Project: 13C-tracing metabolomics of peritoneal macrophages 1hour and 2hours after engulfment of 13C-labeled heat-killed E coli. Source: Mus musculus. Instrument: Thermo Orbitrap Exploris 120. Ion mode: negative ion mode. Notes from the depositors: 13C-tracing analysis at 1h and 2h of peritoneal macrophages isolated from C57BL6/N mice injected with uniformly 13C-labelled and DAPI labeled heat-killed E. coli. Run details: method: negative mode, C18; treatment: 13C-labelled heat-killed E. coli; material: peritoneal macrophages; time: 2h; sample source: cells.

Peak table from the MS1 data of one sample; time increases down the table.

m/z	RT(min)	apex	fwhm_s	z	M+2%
185.028	2.01	1.1e5	3	-	-
833.610	2.01	8.6e4	4	-	-
367.269	2.01	6.0e4	4	-	-
138.890	2.01	5.4e4	2	-	-
305.067	2.01	2.5e5	2	-	-
723.382	2.01	1.8e5	2	-	-
215.051	2.01	1.7e5	2	-	-
529.305	2.01	1.5e5	2	-	-
375.314	2.01	1.2e5	5	-	-
788.916	2.01	1.1e5	2	-	-
271.192	2.01	3.0e5	2	-	-
747.473	2.01	2.6e5	2	1	-
389.325	2.01	2.5e5	2	-	-
343.041	2.01	2.3e5	2	-	-
397.159	2.01	2.2e5	2	-	-
407.187	2.01	1.7e5	2	-	-
439.125	2.01	1.2e5	2	-	-
384.177	2.01	9.3e4	5	-	-
444.197	2.01	9.0e4	2	-	-
147.019	2.01	8.3e4	2	-	-
403.195	2.02	1.9e5	2	-	-
185.155	2.02	1.5e5	2	-	-
299.186	2.02	1.5e5	2	-	-
407.061	2.02	1.0e5	3	-	-
524.299	2.02	2.9e5	2	-	-
944.502	2.02	1.3e5	5	-	-
308.198	2.02	1.3e5	2	-	-
585.328	2.02	7.7e4	3	-	-
213.186	2.02	5.6e4	3	-	-
954.008	2.03	3.3e5	7	-	-
237.150	2.03	3.2e5	2	-	-
411.242	2.03	2.0e5	1	-	-
443.224	2.03	2.0e5	9	-	-
357.228	2.03	6.8e4	3	-	-
155.108	2.03	5.7e4	3	-	-
305.176	2.03	2.9e5	3	-	-
778.560	2.03	2.5e5	9	-	-
224.028	2.03	2.2e5	2	-	-
225.025	2.03	1.7e5	2	-	-
395.239	2.03	1.5e5	9	-	-
134.865	2.03	1.0e5	5	-	-
345.283	2.03	8.2e4	3	-	-
420.153	2.04	4.6e5	5	-	-
229.145	2.04	1.8e5	2	-	-
832.605	2.04	1.6e5	14	-	-
957.510	2.04	1.5e5	7	-	-
952.012	2.04	1.3e5	5	-	-
315.254	2.04	1.1e5	6	-	-
966.028	2.04	1.1e5	1	-	-
353.215	2.04	3.0e5	2	1	-
97.328	2.04	1.4e5	5	-	-
831.660	2.04	1.2e5	5	-	-
445.187	2.04	9.3e4	2	-	-
219.088	2.04	6.6e4	4	-	-
347.094	2.05	4.9e5	10	-	-
363.221	2.05	3.5e5	2	-	-
283.192	2.05	2.8e5	4	-	-
775.597	2.05	9.2e4	6	-	-
859.682	2.05	8.0e4	2	-	-
321.211	2.05	3.2e5	2	-	-
408.269	2.05	2.1e5	4	-	-
351.188	2.05	1.6e5	5	-	-
160.038	2.05	1.3e5	16	-	-
377.086	2.05	1.2e5	7	-	-
435.164	2.05	8.9e4	1	-	-
855.594	2.05	7.6e4	3	-	-
351.221	2.06	5.0e5	2	-	-
93.824	2.06	1.8e5	4	-	-
759.501	2.06	1.4e5	2	-	-
255.160	2.06	9.8e4	2	-	-
955.013	2.06	9.5e4	5	-	-
489.278	2.06	3.3e5	2	1	-
431.220	2.06	2.7e5	2	-	-
958.012	2.06	1.7e5	4	-	-
470.287	2.06	1.3e5	2	-	-
147.959	2.06	1.0e5	73	-	-
966.006	2.06	1.0e5	2	-	-
373.278	2.06	8.1e4	1	-	-
269.176	2.06	6.7e4	2	-	-
805.579	2.06	3.8e5	19	-	-
368.219	2.06	1.5e5	3	-	-
837.478	2.06	1.3e5	3	-	-
240.077	2.06	1.1e5	5	-	-
485.271	2.06	9.3e4	3	-	-
195.139	2.07	2.4e5	2	-	-
444.142	2.07	2.0e5	12	-	-
223.134	2.07	1.9e5	2	-	-
587.238	2.07	8.8e4	3	-	-
774.529	2.07	8.0e4	3	-	-
911.461	2.07	2.3e5	7	2	-
97.328	2.07	1.9e5	2	-	-
919.959	2.07	1.4e5	1	-	-
854.591	2.07	1.4e5	11	-	-
497.168	2.07	1.1e5	4	-	-
545.264	2.07	1.1e5	7	-	-
425.213	2.07	9.9e4	13	-	-
521.259	2.07	7.5e4	2	-	-
369.266	2.07	6.9e4	3	-	-
960.527	2.08	4.3e5	8	-	-
966.514	2.08	4.3e5	8	2	-
